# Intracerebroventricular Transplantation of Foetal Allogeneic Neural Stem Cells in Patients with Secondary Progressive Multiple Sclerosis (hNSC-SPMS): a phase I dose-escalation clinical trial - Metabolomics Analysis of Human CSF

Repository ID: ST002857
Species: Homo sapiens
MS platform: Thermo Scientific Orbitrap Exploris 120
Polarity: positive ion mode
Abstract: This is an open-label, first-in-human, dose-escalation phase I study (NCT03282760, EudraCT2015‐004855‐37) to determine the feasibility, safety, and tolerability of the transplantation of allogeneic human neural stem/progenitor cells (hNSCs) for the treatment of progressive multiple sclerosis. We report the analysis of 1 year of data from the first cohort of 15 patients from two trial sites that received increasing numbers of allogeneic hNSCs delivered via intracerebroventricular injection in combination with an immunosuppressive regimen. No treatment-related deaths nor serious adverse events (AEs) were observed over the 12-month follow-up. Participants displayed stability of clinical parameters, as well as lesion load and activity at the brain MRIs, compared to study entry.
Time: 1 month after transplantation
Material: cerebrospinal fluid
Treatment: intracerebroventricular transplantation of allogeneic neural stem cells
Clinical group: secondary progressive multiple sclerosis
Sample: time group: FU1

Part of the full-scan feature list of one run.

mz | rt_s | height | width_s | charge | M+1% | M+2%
200.9724 | 232 | 3.5e5 | 9 | - | - | -
555.1764 | 232 | 3.1e5 | 45 | - | - | -
193.9890 | 232 | 2.3e5 | 4 | - | - | -
327.2531 | 232 | 1.4e5 | 4 | - | - | -
341.9238 | 232 | 1.2e5 | 2 | - | - | -
304.8944 | 232 | 1.0e5 | 1 | - | - | -
610.1846 | 232 | 9.7e4 | 4 | - | - | -
331.9154 | 232 | 8.0e4 | 3 | - | - | -
259.0286 | 232 | 3.0e5 | 6 | - | - | -
203.0810 | 232 | 2.2e5 | 3 | - | - | -
111.5301 | 232 | 1.2e5 | 2 | - | - | -
73.5318 | 233 | 3.1e5 | 6 | - | - | -
595.1559 | 233 | 2.1e5 | 15 | - | - | -
575.1057 | 233 | 1.7e5 | 16 | - | - | -
127.9795 | 233 | 1.2e5 | 2 | - | - | -
295.2268 | 233 | 1.1e5 | 3 | - | - | -
115.5220 | 233 | 9.6e4 | 1 | - | - | -
326.9370 | 233 | 7.6e4 | 1 | - | - | -
83.5359 | 233 | 1.3e5 | 2 | - | - | -
120.5257 | 233 | 9.8e4 | 2 | - | - | -
165.9942 | 233 | 1.2e5 | 3 | - | - | -
301.0539 | 233 | 8.3e4 | 2 | - | - | -
429.0888 | 233 | 1.7e5 | 30 | - | - | -
391.0912 | 233 | 9.5e4 | 5 | - | - | -
537.1668 | 233 | 7.9e4 | 4 | - | - | -
835.9808 | 234 | 4.2e5 | 2 | - | - | -
955.1212 | 234 | 4.1e5 | 2 | - | - | -
318.8867 | 234 | 3.7e5 | 3 | - | - | -
132.0037 | 234 | 2.7e5 | 9 | - | - | -
834.7944 | 234 | 1.7e5 | 2 | - | - | -
891.9143 | 234 | 1.7e5 | 4 | - | - | -
84.0809 | 234 | 1.7e5 | 9 | - | - | -
170.9610 | 234 | 1.2e5 | 2 | - | - | -
745.1549 | 234 | 1.2e5 | 4 | - | - | -
133.9747 | 234 | 9.6e4 | 9 | - | - | -
174.9534 | 234 | 5.3e5 | 2 | - | - | -
891.6467 | 234 | 4.2e5 | 3 | - | - | -
786.7463 | 234 | 3.4e5 | 2 | - | - | -
955.2635 | 234 | 3.3e5 | 2 | - | - | -
955.3355 | 234 | 3.0e5 | 3 | - | - | -
954.1218 | 234 | 2.9e5 | 3 | - | - | -
954.0493 | 234 | 2.2e5 | 3 | - | - | -
834.9192 | 234 | 2.2e5 | 2 | - | - | -
131.9299 | 234 | 2.1e5 | 3 | - | - | -
890.3126 | 234 | 1.8e5 | 3 | 1 | 80 | -
213.9829 | 234 | 1.7e5 | 3 | - | - | -
955.4079 | 234 | 1.6e5 | 4 | - | - | -
872.4383 | 234 | 1.5e5 | 2 | - | - | -
174.9567 | 234 | 1.3e5 | 2 | - | - | -
536.1658 | 234 | 9.8e4 | 13 | - | - | -
128.0707 | 234 | 8.9e4 | 3 | - | - | -
891.5794 | 234 | 3.0e5 | 4 | - | - | -
835.7939 | 234 | 2.3e5 | 3 | - | - | -
834.8572 | 234 | 2.3e5 | 4 | - | - | -
954.1914 | 234 | 1.9e5 | 4 | - | - | -
786.9244 | 234 | 1.7e5 | 2 | - | - | -
834.9834 | 234 | 1.7e5 | 2 | - | - | -
277.8602 | 234 | 1.4e5 | 3 | - | - | -
199.0294 | 234 | 1.2e5 | 18 | - | - | -
891.7120 | 234 | 4.1e5 | 2 | - | - | -
835.8584 | 234 | 3.0e5 | 1 | - | - | -
955.1923 | 234 | 2.6e5 | 3 | - | - | -
890.4450 | 234 | 2.2e5 | 2 | 3 | 86 | -
891.3784 | 235 | 6.0e5 | 1 | - | - | -
891.7805 | 235 | 3.8e5 | 2 | - | - | -
890.5127 | 235 | 2.4e5 | 4 | - | - | -
786.6893 | 235 | 2.3e5 | 4 | - | - | -
890.6476 | 235 | 2.1e5 | 3 | - | - | -
556.1727 | 235 | 2.0e5 | 42 | - | - | -
786.8055 | 235 | 1.8e5 | 2 | - | - | -
954.9061 | 235 | 1.8e5 | 2 | - | - | -
955.5491 | 235 | 1.4e5 | 2 | - | - | -
835.0445 | 235 | 3.1e5 | 2 | - | - | -
786.9845 | 235 | 2.7e5 | 2 | - | - | -
835.7314 | 235 | 2.5e5 | 4 | - | - | -
890.3810 | 235 | 2.0e5 | 3 | 3 | 83 | -
199.9754 | 235 | 9.2e4 | 1 | - | - | -
955.0485 | 235 | 4.2e5 | 2 | - | - | -
891.5128 | 235 | 3.7e5 | 2 | - | - | -
954.3356 | 235 | 2.6e5 | 2 | - | - | -
785.8653 | 235 | 2.0e5 | 3 | - | - | -
884.7774 | 235 | 1.8e5 | 2 | - | - | -
108.5177 | 235 | 1.2e5 | 5 | - | - | -
835.1071 | 235 | 2.2e5 | 3 | - | - | -
94.5469 | 235 | 1.2e5 | 7 | - | - | -
241.8839 | 235 | 9.2e4 | 4 | - | - | -
282.9104 | 236 | 3.1e5 | 5 | - | - | -
955.4788 | 236 | 2.2e5 | 5 | - | - | -
785.8061 | 236 | 1.9e5 | 2 | - | - | -
835.9194 | 236 | 2.3e5 | 5 | - | - | -
707.1696 | 236 | 7.3e4 | 6 | - | - | -
836.1688 | 236 | 1.6e5 | 5 | - | - | -
836.2921 | 236 | 1.5e5 | 4 | - | - | -
743.3161 | 236 | 8.1e4 | 2 | - | - | -
834.7925 | 237 | 1.7e5 | 3 | - | - | -
649.1247 | 237 | 9.8e4 | 8 | - | - | -
786.8072 | 237 | 1.9e5 | 1 | - | - | -
119.0295 | 237 | 1.4e5 | 5 | - | - | -
786.5703 | 237 | 1.2e5 | 5 | - | - | -
890.5810 | 237 | 2.3e5 | 1 | - | - | -
